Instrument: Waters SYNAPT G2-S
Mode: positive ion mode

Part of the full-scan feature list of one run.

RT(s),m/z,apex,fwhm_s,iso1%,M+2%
621,243.075,5.7e2,7,-,-
624,128.623,1.2e3,16,-,-
625,229.155,5.0e2,18,-,-
626,144.102,6.8e2,9,-,-
626,114.092,6.1e2,20,-,-
626,199.180,4.3e2,13,-,-
627,179.129,9.8e2,18,-,-
627,361.366,9.3e2,32,23,-
627,145.097,8.0e2,18,-,-
627,158.118,5.5e2,17,-,-
627,114.128,4.3e2,11,-,-
629,189.179,8.3e2,20,-,-
631,130.123,1.0e3,17,-,-
631,243.073,6.0e2,12,-,-
633,375.224,8.1e2,6,-,-
634,171.015,4.5e2,9,-,-
634,726.833,4.3e2,9,73,-
641,605.279,1.5e3,8,61,-
641,369.250,1.5e3,17,-,-
642,605.277,1.7e3,9,56,-
642,484.275,4.7e2,13,32,-
645,242.642,5.7e2,15,-,-
648,306.307,4.5e2,14,-,-
654,256.116,4.8e2,29,-,-
658,825.878,5.5e2,5,61,-
659,459.198,5.1e2,10,-,-
659,279.093,4.7e2,20,-,-
663,578.267,8.6e2,7,-,-
663,210.113,7.3e2,56,-,-
666,250.094,1.1e3,28,-,-
667,298.097,7.1e2,25,-,-
667,355.155,7.0e2,29,-,-
673,255.106,6.3e2,61,-,-
673,758.220,5.2e2,15,-,-
674,317.152,1.2e3,14,-,-
677,206.654,6.6e2,22,29,-
677,468.079,6.4e2,9,48,-
679,288.228,6.9e2,15,-,-
680,218.931,5.0e2,34,-,-
680,124.087,4.9e2,41,-,-
680,428.202,4.5e2,6,-,-
681,206.152,2.6e3,26,7,-
683,846.307,1.6e3,8,39,-
683,236.150,8.4e2,44,-,-
684,471.218,2.1e3,22,20,8
684,283.129,6.2e2,36,-,-
684,313.140,4.7e2,33,-,-
685,472.220,5.3e2,15,33,-
686,126.055,1.4e3,77,-,-
686,284.331,9.7e2,57,-,-
686,381.147,8.0e2,39,29,-
686,616.261,6.4e2,5,59,-
687,156.066,6.8e2,64,-,-
688,240.269,8.4e2,64,-,-
690,334.338,1.2e3,84,-,-
690,255.134,7.7e2,21,-,-
694,325.161,1.2e3,14,18,-
696,253.155,4.5e2,48,-,-
700,793.373,1.1e3,5,75,-
704,143.030,6.1e2,22,-,-
708,495.101,1.7e3,9,-,-
708,217.046,7.9e2,10,-,-
708,155.045,7.5e2,5,-,-
708,235.056,6.4e2,10,-,-
708,279.062,6.1e2,8,-,-
708,217.063,5.2e2,7,-,-
709,261.052,9.2e2,10,-,-
711,433.978,5.0e2,6,-,-
714,115.357,5.6e2,12,-,-
714,626.286,5.2e2,13,-,-
718,115.343,9.4e2,8,-,-
718,182.219,4.7e2,22,-,-
718,182.287,4.5e2,6,-,-
719,115.439,1.3e3,6,-,-
719,186.022,4.7e2,21,-,-
719,115.198,4.4e2,8,-,-
719,115.228,4.4e2,7,-,-
720,115.317,1.1e3,24,-,-
720,182.063,6.5e2,6,-,-
720,182.296,6.0e2,13,-,-
720,182.239,5.9e2,13,-,-
720,115.835,5.6e2,10,-,-
720,182.074,4.5e2,10,-,-
721,115.306,9.4e2,17,-,-
721,115.285,8.0e2,9,-,-
721,115.885,7.8e2,7,-,-
721,182.041,4.9e2,16,-,-
722,115.406,1.2e3,5,-,-
722,115.340,1.2e3,8,-,-
722,115.327,1.1e3,7,-,-
722,182.150,8.9e2,14,-,-
722,182.096,7.6e2,15,-,-
722,115.589,6.2e2,3,-,-
722,182.252,5.3e2,10,-,-
722,182.727,5.2e2,8,-,-
722,182.328,5.1e2,12,-,-
722,182.028,4.5e2,7,-,-
722,182.689,4.5e2,6,-,-
723,115.321,1.1e3,14,-,-
723,115.841,1.1e3,17,-,-
723,115.656,9.1e2,12,-,-
723,182.720,7.8e2,7,-,-
723,182.144,7.1e2,20,-,-
723,115.258,6.9e2,15,-,-
723,115.443,6.4e2,21,-,-
723,182.024,6.2e2,14,-,-
723,182.919,5.7e2,9,-,-
723,115.279,5.3e2,10,-,-
723,115.491,4.5e2,7,-,-
724,115.352,1.4e3,8,-,-
724,115.424,1.2e3,5,-,-
724,115.876,9.7e2,6,-,-
724,182.138,9.0e2,9,-,-
724,115.253,8.3e2,12,-,-
724,115.798,8.0e2,11,-,-
724,182.619,7.8e2,9,-,-
724,115.468,7.5e2,13,-,-
724,182.754,6.8e2,29,-,-
724,115.371,6.4e2,31,-,-
725,115.642,1.2e3,8,-,-
725,115.376,1.1e3,13,-,-
725,182.765,1.0e3,9,-,-
725,115.821,1.0e3,7,-,-
725,115.448,8.5e2,19,-,-
725,182.710,7.2e2,6,-,-
725,182.792,6.9e2,18,-,-
725,115.238,6.7e2,35,-,-
725,182.278,6.4e2,17,-,-
725,115.599,6.1e2,9,-,-
725,182.962,6.0e2,8,-,-
725,125.026,5.3e2,35,-,-
725,115.946,4.9e2,12,-,-
725,182.928,4.4e2,7,-,-
725,182.972,4.3e2,13,-,-
726,115.397,1.4e3,7,-,-
726,115.296,9.8e2,11,-,-
726,115.362,8.9e2,9,-,-
726,115.265,8.2e2,22,-,-
726,182.597,7.1e2,12,-,-
726,182.895,6.9e2,16,-,-
726,115.668,6.6e2,22,-,-
726,182.249,6.2e2,9,-,-
726,182.224,6.2e2,13,-,-
726,181.971,4.4e2,9,-,-
728,115.720,1.3e3,17,-,-
728,115.311,1.1e3,8,-,-
728,115.664,1.1e3,13,-,-
728,115.391,9.5e2,14,-,-
728,182.166,9.3e2,11,-,-
728,115.414,9.1e2,22,-,-
728,115.603,7.7e2,11,-,-
728,182.082,7.5e2,25,-,-
728,115.648,6.9e2,12,-,-
728,115.245,6.8e2,15,-,-
728,115.959,5.8e2,6,-,-
728,182.604,5.6e2,12,-,-
728,182.120,5.5e2,14,-,-
728,183.419,4.3e2,11,-,-
729,115.809,1.4e3,11,-,-
729,115.274,9.5e2,20,-,-
729,115.758,9.4e2,28,-,-
729,115.928,9.4e2,18,-,-
729,182.160,8.7e2,12,-,-
729,115.747,7.3e2,22,-,-
729,182.776,7.0e2,24,-,-
729,182.738,7.0e2,26,-,-
729,115.517,6.0e2,6,-,-
729,116.006,5.7e2,12,-,-
729,115.570,4.7e2,6,-,-
729,115.985,4.5e2,9,-,-
730,115.762,1.3e3,12,-,-
730,115.781,1.3e3,10,-,-
730,115.715,1.2e3,13,-,-
730,182.707,1.1e3,9,-,-
730,115.899,9.9e2,16,-,-
730,115.249,9.5e2,22,-,-
730,115.880,8.8e2,16,-,-
730,182.211,8.7e2,12,-,-
730,182.100,8.4e2,12,-,-
730,115.499,7.9e2,13,-,-
730,115.232,7.0e2,16,-,-
730,115.462,7.0e2,14,-,-
730,182.031,6.3e2,18,-,-
730,115.583,6.2e2,15,-,-
730,115.621,5.2e2,13,-,-
730,279.093,5.1e2,32,-,-
730,182.886,5.0e2,9,-,-
730,115.558,4.9e2,16,-,-
730,182.846,4.7e2,16,-,-
731,115.848,1.3e3,21,-,-
731,182.114,8.5e2,17,51,-
731,115.801,8.4e2,20,-,-
731,182.672,8.2e2,10,-,-
731,115.677,8.2e2,18,-,-
731,115.221,7.9e2,21,-,-
731,115.906,7.0e2,17,-,-
731,115.916,6.7e2,23,-,-
731,115.853,6.2e2,29,-,-
731,115.523,5.2e2,10,-,-
731,182.820,4.7e2,10,-,-
731,116.014,4.5e2,10,-,-
732,115.751,1.6e3,5,21,-
732,115.429,1.3e3,4,-,-
732,115.689,1.3e3,14,-,-
732,115.966,1.2e3,11,-,-
732,115.826,1.1e3,16,-,-
732,115.348,1.0e3,14,-,-
732,115.891,8.3e2,17,-,-
732,182.869,8.3e2,10,-,-
732,182.694,7.9e2,12,-,-
732,182.556,7.6e2,21,-,-
732,182.914,7.1e2,17,-,-
732,115.660,7.0e2,24,-,-
732,182.230,6.1e2,28,-,-
732,182.611,5.9e2,17,-,-
732,182.305,5.8e2,11,-,-
732,115.608,5.8e2,24,-,-
732,118.280,5.6e2,7,-,-
732,115.910,5.5e2,24,-,-
732,126.022,4.6e2,35,-,-
733,115.692,1.4e3,11,-,-
733,115.402,1.2e3,19,-,-
733,115.788,9.8e2,22,-,-
733,115.331,9.4e2,13,-,-
733,115.729,9.2e2,30,-,-
733,115.864,9.0e2,16,-,-
733,115.844,8.9e2,15,-,-
733,115.830,8.8e2,14,-,-
733,182.077,8.4e2,11,-,-
733,182.729,8.3e2,24,-,-
733,182.714,7.8e2,9,-,-
733,182.106,7.4e2,33,-,-
733,182.824,6.8e2,23,-,-
733,115.628,6.4e2,20,-,-
733,115.974,6.4e2,29,-,-
733,182.283,6.1e2,6,-,-
733,115.385,5.5e2,13,-,-
733,182.049,5.2e2,8,-,-
733,115.942,5.2e2,10,-,-
733,182.071,4.7e2,20,-,-
734,182.181,1.0e3,19,-,-
734,115.291,1.0e3,12,-,-
734,182.243,9.3e2,16,-,-
734,115.358,9.3e2,17,-,-
734,115.168,7.6e2,8,-,-
734,115.612,7.1e2,16,-,-
734,115.478,7.1e2,13,-,-
734,115.416,7.0e2,15,-,-
734,115.454,6.8e2,19,-,-
734,182.571,6.5e2,13,-,-
734,182.479,5.2e2,7,-,-
734,115.553,5.0e2,5,-,-
734,182.782,4.7e2,9,-,-
735,487.212,1.5e3,16,-,-
735,115.706,1.1e3,21,-,-
735,182.627,9.2e2,11,-,-
735,115.636,7.0e2,28,-,-
735,182.664,6.8e2,15,-,-
735,182.924,6.0e2,11,-,-
735,116.619,5.9e2,12,-,-
735,116.066,5.4e2,6,-,-
735,115.473,5.4e2,13,-,-
735,182.539,5.1e2,18,-,-
735,182.698,5.1e2,8,-,-
735,181.964,5.0e2,9,-,-
735,115.537,4.7e2,18,-,-
736,115.767,1.3e3,19,-,-
736,182.657,1.0e3,20,-,-
736,115.697,9.2e2,8,-,-
736,115.868,8.3e2,6,-,-
736,182.748,8.3e2,16,-,-
736,115.937,8.2e2,35,-,-
736,115.711,8.2e2,19,-,-
736,115.261,7.5e2,12,-,-
736,182.165,6.6e2,15,-,-
736,115.858,6.4e2,12,-,-
736,182.255,6.0e2,9,-,-
736,182.596,5.8e2,8,-,-
736,182.235,5.8e2,13,-,-
737,115.771,1.6e3,9,-,-
737,115.794,1.3e3,11,-,-
737,114.092,9.1e2,17,-,-
737,115.742,8.5e2,20,-,-
737,115.592,6.7e2,18,-,-
737,114.172,5.8e2,8,-,-
737,182.684,5.3e2,31,-,-
737,182.945,5.0e2,9,-,-
737,182.274,4.9e2,9,-,-
737,182.565,4.5e2,14,-,-
737,116.032,4.4e2,12,-,-
737,115.961,4.4e2,9,-,-
737,182.354,4.3e2,16,-,-
738,115.733,1.1e3,17,-,-
738,180.435,1.1e3,15,-,-
738,182.131,1.0e3,23,33,-
738,114.021,9.3e2,9,-,-
738,114.164,9.0e2,5,-,-
738,182.617,8.4e2,9,-,-
738,115.873,7.4e2,15,-,-
738,114.138,6.5e2,12,-,-
738,115.674,6.4e2,8,-,-
738,115.242,5.3e2,6,-,-
738,113.962,4.7e2,12,-,-
738,182.335,4.4e2,8,-,-
739,114.109,9.7e2,9,-,-
739,114.119,8.7e2,13,-,-
739,115.804,7.9e2,11,-,-
739,114.142,7.2e2,13,-,-
739,115.990,6.7e2,7,-,-
739,180.975,6.5e2,21,-,-
739,182.170,6.3e2,12,-,-
739,182.933,5.0e2,15,-,-
739,180.719,4.5e2,7,-,-
739,115.623,4.3e2,10,-,-
740,115.715,9.9e2,9,-,-
740,115.279,9.5e2,11,-,-
740,182.702,9.0e2,8,-,-
740,114.231,8.2e2,9,-,-
740,182.769,7.0e2,18,-,-
740,115.950,6.7e2,17,-,-
740,114.045,6.5e2,14,-,-
740,115.394,6.2e2,14,-,-
740,114.121,6.1e2,10,-,-
740,180.534,5.2e2,10,-,-
740,115.585,5.1e2,8,-,-
740,115.294,4.7e2,21,-,-
740,182.903,4.4e2,13,-,-
740,180.595,4.3e2,17,-,-
741,114.073,9.4e2,15,-,-
741,115.818,9.4e2,20,-,-
741,115.657,9.3e2,9,-,-
741,182.651,8.3e2,19,-,-
741,114.146,8.2e2,17,-,-
741,180.469,7.6e2,11,-,-
741,182.725,7.3e2,9,-,-
741,182.147,6.7e2,18,-,-
741,180.454,6.5e2,9,-,-
741,115.863,6.5e2,6,-,-
741,180.424,6.1e2,7,-,-
741,115.191,6.1e2,15,-,-
741,182.605,5.6e2,11,-,-
741,114.197,4.6e2,12,-,-
742,113.996,7.8e2,11,-,-
742,114.027,6.8e2,7,-,-
742,182.579,6.4e2,23,-,-
742,114.009,5.8e2,13,-,-
742,180.551,5.5e2,11,-,-
742,118.285,4.8e2,9,-,-
742,114.169,4.7e2,12,-,-
742,115.314,4.7e2,8,-,-
742,180.499,4.5e2,10,-,-
744,114.053,1.1e3,6,-,-
744,114.087,8.7e2,16,-,-
744,180.332,7.6e2,12,-,-
744,180.413,7.6e2,8,-,-
744,114.026,7.2e2,12,-,-
744,115.833,7.1e2,13,-,-
744,114.177,7.0e2,23,-,-
744,115.038,5.2e2,22,-,-
744,182.156,5.1e2,9,-,-
744,115.985,4.4e2,11,-,-
744,182.057,4.4e2,9,-,-
744,114.005,4.3e2,10,-,-
745,114.014,6.7e2,15,-,-
745,180.367,5.9e2,18,-,-
745,182.882,5.8e2,15,-,-
745,180.460,5.5e2,6,-,-
745,182.094,5.5e2,21,-,-
745,182.851,4.4e2,12,-,-
746,182.718,6.8e2,11,-,-
746,115.600,5.9e2,12,-,-
746,115.421,4.6e2,14,-,-
746,180.420,4.5e2,5,-,-
747,115.297,5.8e2,21,-,-
748,114.080,8.2e2,12,-,-
748,182.679,6.6e2,34,-,-
748,115.387,6.3e2,16,-,-
748,182.609,6.0e2,11,-,-
748,182.585,5.2e2,9,-,-
748,182.282,5.1e2,9,-,-
749,114.067,9.6e2,15,-,-
749,115.775,7.1e2,30,-,-
749,182.694,6.7e2,16,-,-
749,182.306,5.6e2,13,-,-
749,182.891,5.1e2,17,-,-
749,115.723,5.0e2,10,-,-
749,115.532,5.0e2,15,-,-
749,182.060,4.6e2,6,-,-
750,114.057,6.2e2,6,-,-
750,180.564,6.1e2,24,-,-
750,115.581,5.0e2,23,-,-
751,115.307,6.6e2,16,-,-
752,182.194,8.6e2,15,-,-
752,182.733,8.4e2,5,-,-
752,115.302,6.6e2,10,-,-
752,115.274,6.3e2,8,-,-
752,180.371,5.9e2,7,-,-
752,180.428,5.8e2,19,-,-
752,182.664,5.2e2,5,-,-
752,180.522,4.7e2,18,-,-
